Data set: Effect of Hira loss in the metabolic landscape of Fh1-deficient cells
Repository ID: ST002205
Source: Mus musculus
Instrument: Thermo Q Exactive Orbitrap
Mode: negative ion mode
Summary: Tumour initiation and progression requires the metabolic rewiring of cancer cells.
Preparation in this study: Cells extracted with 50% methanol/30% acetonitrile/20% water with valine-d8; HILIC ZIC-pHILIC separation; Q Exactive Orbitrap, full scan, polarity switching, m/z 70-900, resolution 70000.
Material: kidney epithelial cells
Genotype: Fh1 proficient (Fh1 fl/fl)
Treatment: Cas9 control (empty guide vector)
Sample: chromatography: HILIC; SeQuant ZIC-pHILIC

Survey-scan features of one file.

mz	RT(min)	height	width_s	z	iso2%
129.020	7.68	5.0e5	24	-	-
215.010	7.68	2.6e5	45	-	-
133.047	7.68	2.2e5	19	-	-
158.046	7.68	1.9e5	15	-	-
174.077	7.68	1.3e5	28	-	-
100.971	7.68	9.7e4	16	-	-
165.009	7.70	5.0e5	17	-	-
112.986	7.70	2.4e5	27	-	-
133.057	7.70	1.9e5	12	-	-
98.964	7.70	1.3e5	10	-	-
210.078	7.70	8.9e4	16	-	-
88.004	7.72	1.0e6	16	-	-
115.004	7.72	5.8e5	20	-	-
140.976	7.72	5.4e5	19	-	-
145.051	7.72	4.1e5	37	-	-
219.054	7.72	3.5e5	27	-	-
143.048	7.72	3.3e5	28	-	-
197.973	7.72	2.7e5	15	-	-
164.012	7.72	2.7e5	17	-	-
112.999	7.72	2.2e5	16	-	-
167.006	7.72	1.7e5	16	-	-
182.046	7.72	8.9e4	10	-	-
102.020	7.74	1.1e6	8	-	-
195.977	7.74	6.1e5	12	-	-
142.973	7.74	4.5e5	8	-	-
197.023	7.74	4.4e5	34	-	-
193.979	7.74	3.7e5	17	-	-
70.946	7.74	3.6e5	13	-	-
87.973	7.74	3.1e5	20	-	-
301.983	7.74	2.4e5	6	-	-
144.970	7.74	2.0e5	7	-	-
156.031	7.74	1.7e5	14	-	-
246.983	7.74	1.6e5	13	-	-
199.020	7.74	1.4e5	38	-	-
354.986	7.74	1.3e5	7	-	-
305.978	7.74	1.3e5	3	-	-
168.067	7.74	1.2e5	28	-	-
356.983	7.74	1.2e5	6	-	-
74.940	7.74	1.1e5	9	-	-
170.046	7.74	1.1e5	14	-	-
125.947	7.74	1.1e5	5	-	-
182.059	7.74	1.1e5	6	-	-
168.031	7.74	9.5e4	14	-	-
299.986	7.74	9.1e4	8	-	-
376.119	7.74	9.1e4	8	-	-
130.051	7.76	1.1e6	41	1	89
144.067	7.76	7.9e5	37	-	-
197.093	7.76	6.2e5	21	-	-
169.029	7.76	5.5e5	12	-	-
152.036	7.76	5.4e5	42	-	-
206.083	7.76	4.7e5	23	1	-
72.943	7.76	4.1e5	10	-	-
132.030	7.76	4.0e5	21	-	-
218.104	7.76	3.6e5	20	-	-
89.970	7.76	2.7e5	7	-	-
181.063	7.76	2.6e5	29	-	-
144.030	7.76	2.3e5	22	-	-
137.025	7.76	2.1e5	48	-	-
171.026	7.76	1.5e5	16	-	-
195.078	7.76	1.5e5	13	-	-
117.032	7.76	1.5e5	22	-	-
163.040	7.76	1.5e5	12	-	-
176.057	7.76	1.4e5	9	-	-
186.078	7.76	1.3e5	8	-	-
273.102	7.76	1.2e5	9	-	-
152.117	7.76	1.0e5	9	-	-
147.068	7.76	9.5e4	8	-	-
142.051	7.77	9.1e5	37	-	-
140.036	7.77	5.3e5	24	-	-
178.051	7.77	3.7e5	21	-	-
330.920	7.77	2.4e5	5	-	-
153.031	7.77	1.7e5	16	-	-
154.051	7.77	1.6e5	15	-	-
167.046	7.77	1.5e5	27	-	-
198.955	7.77	1.3e5	7	-	-
139.985	7.77	1.2e5	6	-	-
190.072	7.77	1.2e5	17	-	-
312.909	7.77	1.2e5	5	-	-
211.110	7.77	1.2e5	13	-	-
197.069	7.77	1.1e5	6	-	-
244.986	7.77	1.0e5	14	-	-
212.094	7.77	1.0e5	16	-	-
292.073	7.77	9.8e4	7	-	-
129.056	7.79	7.8e5	68	-	-
286.913	7.79	6.6e5	5	-	-
156.067	7.79	3.9e5	106	-	-
232.925	7.79	3.0e5	13	-	-
174.947	7.79	3.0e5	5	-	-
267.035	7.79	2.4e5	5	-	-
243.046	7.79	1.7e5	25	-	-
217.013	7.79	1.3e5	3	-	-
232.094	7.79	9.4e4	9	-	-
108.046	7.79	9.2e4	31	-	-
210.932	7.81	1.0e6	6	-	-
217.060	7.81	8.9e5	24	-	-
217.040	7.81	8.7e5	23	-	-
111.020	7.81	7.1e5	7	-	-
162.041	7.81	4.5e5	6	-	-
170.083	7.81	4.5e5	42	-	-
288.910	7.81	2.9e5	6	-	-
475.112	7.81	2.7e5	7	-	-
304.017	7.81	2.4e5	8	-	-
306.014	7.81	2.2e5	7	-	-
209.934	7.81	2.1e5	7	-	-
219.057	7.81	1.9e5	24	-	-
154.088	7.81	1.6e5	65	-	-
259.131	7.81	1.5e5	7	-	-
457.146	7.81	1.5e5	9	-	-
295.026	7.81	1.4e5	8	-	-
279.049	7.81	1.3e5	5	-	-
151.051	7.81	1.3e5	22	-	-
136.041	7.81	9.3e4	35	-	-
134.865	7.83	9.1e5	10	-	-
164.072	7.83	5.6e5	41	-	-
139.052	7.83	4.7e5	52	-	-
247.041	7.83	4.7e5	9	-	-
170.834	7.83	4.5e5	21	-	-
290.089	7.83	3.0e5	7	-	-
311.114	7.83	2.9e5	13	-	-
152.872	7.83	2.9e5	6	-	-
168.837	7.83	2.9e5	23	-	-
172.830	7.83	2.6e5	17	-	-
154.869	7.83	2.5e5	6	-	-
132.900	7.83	2.2e5	8	-	-
106.041	7.83	2.0e5	12	-	-
123.020	7.83	1.8e5	14	-	-
151.040	7.83	1.6e5	45	-	-
83.025	7.83	1.5e5	7	-	-
125.036	7.83	1.3e5	14	-	-
419.178	7.83	1.2e5	6	-	-
515.105	7.83	1.2e5	5	-	-
154.037	7.85	6.1e5	19	-	-
135.895	7.85	4.3e5	8	-	-
355.106	7.85	2.1e5	5	-	-
197.808	7.85	1.9e5	7	-	-
137.892	7.85	1.8e5	8	-	-
112.041	7.85	1.6e5	35	-	-
114.020	7.85	1.6e5	49	-	-
309.100	7.85	1.5e5	9	-	-
178.841	7.85	1.5e5	20	-	-
256.237	7.85	1.4e5	43	-	-
92.786	7.85	1.4e5	9	-	-
195.811	7.85	1.3e5	5	-	-
85.004	7.85	1.2e5	39	-	-
71.014	7.85	1.2e5	8	-	-
209.067	7.85	1.2e5	19	-	-
177.041	7.85	1.1e5	9	-	-
155.072	7.85	1.1e5	31	-	-
668.235	7.85	1.1e5	7	-	-
171.020	7.85	9.6e4	17	-	-
169.834	7.87	1.0e6	8	-	-
167.837	7.87	9.9e5	8	-	-
260.998	7.87	7.0e5	19	-	-
171.832	7.87	5.1e5	8	-	-
176.844	7.87	3.2e5	44	-	-
163.062	7.87	2.5e5	41	-	-
155.035	7.87	2.0e5	79	-	-
181.080	7.87	1.5e5	19	-	-
173.829	7.87	1.5e5	7	-	-
126.020	7.87	8.8e4	19	-	-
141.020	7.89	2.9e5	53	-	-
143.072	7.89	2.5e5	117	-	-
183.076	7.89	2.3e5	16	-	-
203.054	7.89	1.7e5	15	-	-
103.040	7.89	1.2e5	28	-	-
100.041	7.89	1.2e5	39	-	-
99.022	7.89	1.1e5	8	-	-
164.083	7.89	9.3e4	45	-	-
138.020	7.91	8.9e5	254	-	-
262.996	7.91	7.0e5	17	1	-
181.029	7.91	5.1e5	15	-	-
324.099	7.91	4.2e5	9	-	-
392.161	7.91	4.1e5	12	-	-
178.844	7.91	2.4e5	53	-	-
127.077	7.91	2.4e5	67	-	-
135.971	7.91	2.1e5	49	-	-
393.082	7.91	2.0e5	9	-	-
317.110	7.91	1.4e5	13	-	-
207.103	7.91	1.3e5	49	-	-
102.038	7.91	1.2e5	33	-	-
398.136	7.91	1.0e5	16	-	-
399.132	7.93	3.5e5	16	-	-
199.171	7.93	2.8e5	162	-	-
171.103	7.93	2.0e5	58	-	-
148.044	7.93	1.9e5	39	-	-
175.073	7.93	1.6e5	14	-	-
180.841	7.93	1.6e5	49	-	-
174.829	7.93	1.1e5	17	-	-
185.082	7.95	2.9e5	89	-	-
141.092	7.95	1.6e5	50	-	-
87.045	7.97	9.4e5	71	-	-
244.068	7.97	4.0e5	17	-	-
310.115	7.97	1.8e5	16	-	-
92.022	7.97	1.2e5	44	-	-
166.061	7.97	1.0e5	22	-	-
126.056	7.97	8.7e4	21	-	-
173.093	7.99	7.5e5	12	1	-
168.050	7.99	6.7e5	117	-	-
125.900	7.99	2.3e5	13	-	-
321.087	7.99	1.2e5	17	-	-
420.189	7.99	1.2e5	17	-	-
213.186	7.99	1.0e5	23	-	-
130.096	7.99	1.0e5	27	-	-
99.022	7.99	9.9e4	24	-	-
335.050	8.01	2.9e5	9	-	-
164.039	8.01	2.9e5	10	-	-
124.122	8.01	1.8e5	42	-	-
346.118	8.01	1.7e5	12	-	-
196.075	8.01	1.7e5	16	-	-
355.173	8.01	1.5e5	10	-	-
351.178	8.03	4.6e5	17	-	-
206.047	8.03	2.0e5	22	-	-
381.204	8.03	1.8e5	72	-	-
224.791	8.03	1.7e5	42	-	-
300.131	8.03	1.1e5	15	-	-
141.067	8.03	1.1e5	34	-	-
441.001	8.03	9.9e4	21	-	-
250.037	8.03	9.4e4	22	-	-
116.929	8.05	3.2e5	58	-	-
194.906	8.05	2.5e5	19	-	-
220.793	8.05	1.6e5	50	-	-
419.205	8.05	9.9e4	28	-	-
167.054	8.06	1.0e5	17	-	-
93.035	8.08	1.1e6	22	-	-
172.958	8.08	6.7e5	22	-	-
377.143	8.08	2.9e5	42	-	-
161.057	8.08	2.4e5	16	-	-
235.954	8.08	9.9e4	15	-	-
154.948	8.10	1.1e5	17	-	-
256.087	8.12	1.6e5	50	-	-
362.027	8.12	1.6e5	33	-	-
211.134	8.12	9.4e4	30	-	-
363.024	8.14	5.6e5	39	1	-
343.064	8.14	1.2e5	15	-	-
294.180	8.14	8.9e4	52	-	-
178.816	8.14	8.6e4	21	-	-
85.029	8.16	4.4e5	21	-	-
202.072	8.16	4.3e5	10	-	-
125.900	8.18	2.2e5	6	-	-
71.014	8.20	5.7e5	7	-	-
222.792	8.20	2.2e5	48	-	-
100.986	8.20	1.9e5	53	-	-
155.010	8.20	9.2e4	10	-	-
130.088	8.22	1.1e6	214	-	-
101.024	8.22	9.6e5	9	-	-
93.009	8.22	9.1e4	29	-	-
275.055	8.24	1.9e5	27	-	-
322.084	8.24	8.6e4	8	-	-
253.087	8.26	5.3e5	76	-	-
282.099	8.26	2.7e5	68	-	-
172.001	8.26	1.3e5	54	-	-
223.029	8.26	1.1e5	33	-	-
167.058	8.28	8.0e5	156	-	-
78.919	8.28	3.4e5	54	-	-
202.084	8.28	1.6e5	17	-	-
447.100	8.28	1.5e5	28	-	-
353.091	8.28	1.3e5	24	-	-
249.150	8.28	1.3e5	52	-	-
361.136	8.28	9.3e4	21	-	-
227.104	8.28	8.6e4	19	-	-
215.044	8.30	2.1e5	17	-	-
215.022	8.30	1.9e5	19	-	-
295.008	8.30	1.3e5	22	-	-
219.034	8.30	1.3e5	34	-	-
192.052	8.30	1.1e5	9	-	-
93.035	8.32	1.1e6	89	-	-
125.900	8.32	2.4e5	37	-	-
79.957	8.32	9.7e4	28	-	-
220.147	8.34	5.0e5	483	-	-
99.056	8.34	1.3e5	18	-	-
172.993	8.35	1.7e5	52	-	-
78.958	8.35	9.7e4	13	-	-
231.051	8.35	9.6e4	12	-	-
85.029	8.37	6.3e5	10	-	-
278.982	8.37	2.1e5	24	-	-
95.976	8.37	1.3e5	9	-	-
126.905	8.37	8.9e4	42	-	-
228.052	8.37	8.6e4	9	-	-
549.186	8.39	2.2e5	23	-	-
784.152	8.39	1.8e5	14	-	-
170.102	8.39	1.6e5	45	-	-
336.131	8.39	1.0e5	44	-	-
196.098	8.39	9.0e4	42	-	-
232.094	8.41	3.0e5	31	-	-
300.113	8.41	2.4e5	23	-	-
371.126	8.41	2.2e5	25	-	-
102.064	8.41	1.4e5	53	-	-
188.068	8.41	1.3e5	12	-	-
127.051	8.41	1.2e5	49	-	-
174.077	8.41	1.0e5	35	-	-
185.093	8.41	8.9e4	40	-	-
248.058	8.41	8.9e4	14	-	-
218.034	8.43	6.8e5	43	-	-
293.011	8.43	2.7e5	28	-	-
188.057	8.43	2.4e5	15	-	-
224.093	8.43	1.4e5	59	-	-
79.956	8.43	1.2e5	15	-	-
282.034	8.45	3.8e5	22	-	-
217.037	8.45	2.8e5	37	-	-
473.241	8.45	1.7e5	24	-	-
363.005	8.45	1.1e5	9	-	-
427.127	8.47	3.4e5	24	-	-
541.072	8.47	2.0e5	17	-	-
308.058	8.47	1.7e5	30	-	-
438.985	8.47	1.6e5	22	-	-
319.071	8.47	1.3e5	29	-	-
239.023	8.47	1.0e5	23	-	-
149.097	8.47	9.4e4	41	-	-
344.101	8.47	8.7e4	27	-	-
95.014	8.49	2.8e5	52	-	-
401.077	8.49	2.0e5	17	-	-
462.098	8.49	2.0e5	20	-	-
167.054	8.49	1.3e5	50	-	-
111.045	8.49	9.7e4	42	-	-
137.987	8.49	8.7e4	37	-	-
463.095	8.51	9.8e5	18	1	-
129.092	8.51	9.3e5	132	-	-
85.029	8.51	7.5e5	15	-	-
360.012	8.51	4.0e5	29	-	-
350.166	8.51	3.9e5	38	-	-
80.917	8.51	3.6e5	41	-	-
273.121	8.51	3.4e5	15	-	-
226.109	8.51	1.9e5	57	-	-
210.081	8.51	1.9e5	46	-	-
215.023	8.51	1.8e5	42	-	-
326.147	8.51	1.8e5	7	-	-
254.104	8.51	1.7e5	54	-	-
215.025	8.51	1.7e5	12	-	-
353.110	8.51	1.6e5	23	-	-
601.233	8.51	1.4e5	28	-	-
155.002	8.51	1.3e5	49	-	-
406.173	8.51	1.2e5	14	-	-
120.039	8.51	1.2e5	14	-	-
79.956	8.51	1.2e5	9	-	-
122.033	8.51	1.1e5	15	-	-
381.104	8.51	1.0e5	24	-	-
153.017	8.51	9.5e4	6	-	-
365.110	8.51	9.3e4	10	-	-
191.068	8.53	1.1e6	16	-	-
370.125	8.53	9.4e5	43	-	-
445.084	8.53	8.9e5	35	1	-
390.145	8.53	8.6e5	43	-	-
149.046	8.53	4.6e5	53	-	-
444.087	8.53	2.3e5	35	-	-
74.024	8.53	2.1e5	6	-	-
259.083	8.53	2.0e5	62	-	-
194.119	8.53	1.7e5	51	-	-
383.116	8.53	1.6e5	12	-	-
171.020	8.53	9.0e4	9	-	-
136.992	8.55	9.0e5	52	-	-
418.173	8.55	3.9e5	45	-	-
325.185	8.55	1.3e5	37	-	-
379.125	8.55	1.2e5	17	-	-
155.083	8.55	9.8e4	20	-	-
277.109	8.55	9.2e4	8	-	-
258.983	8.57	1.1e6	46	-	-
110.976	8.57	1.4e5	10	-	-
144.039	8.57	1.3e5	15	-	-
141.017	8.57	1.0e5	23	-	-
327.109	8.57	9.7e4	32	-	-
296.114	8.59	2.5e5	47	-	-
307.095	8.59	2.0e5	17	-	-
245.067	8.59	1.3e5	33	-	-
367.137	8.59	1.2e5	28	-	-
146.083	8.59	1.1e5	10	-	-
449.167	8.59	1.0e5	37	-	-
312.146	8.59	1.0e5	13	-	-
91.529	8.59	9.9e4	25	-	-
261.984	8.59	9.2e4	31	-	-
265.149	8.60	6.2e5	46	-	-
417.189	8.60	5.3e5	42	1	-
308.116	8.60	3.9e5	15	-	-
240.088	8.60	3.3e5	101	-	-
178.018	8.60	1.2e5	13	-	-
419.205	8.60	9.5e4	12	-	-
144.031	8.60	9.1e4	12	-	-
141.003	8.62	2.4e5	46	-	-
200.054	8.62	2.0e5	17	-	-
211.062	8.62	1.4e5	49	-	-
344.151	8.62	1.2e5	10	-	-
204.056	8.62	1.1e5	7	-	-
485.169	8.62	1.0e5	14	-	-
358.136	8.62	9.0e4	9	-	-
300.131	8.64	8.3e5	15	1	-
292.017	8.64	3.4e5	15	-	-
323.080	8.64	3.0e5	10	-	-
367.130	8.64	2.5e5	30	-	-
157.087	8.64	2.5e5	121	-	-
376.093	8.64	2.2e5	14	-	-
340.071	8.64	1.9e5	13	-	-
118.058	8.64	1.5e5	14	-	-
257.067	8.64	1.5e5	6	-	-
216.060	8.64	1.3e5	35	-	-
255.088	8.64	1.2e5	8	-	-
223.134	8.64	9.6e4	33	-	-
307.121	8.64	9.5e4	9	-	-
260.981	8.66	1.1e6	46	-	-
74.025	8.66	9.3e5	14	-	-
259.092	8.66	8.6e5	10	1	-
211.084	8.66	7.3e5	15	-	-
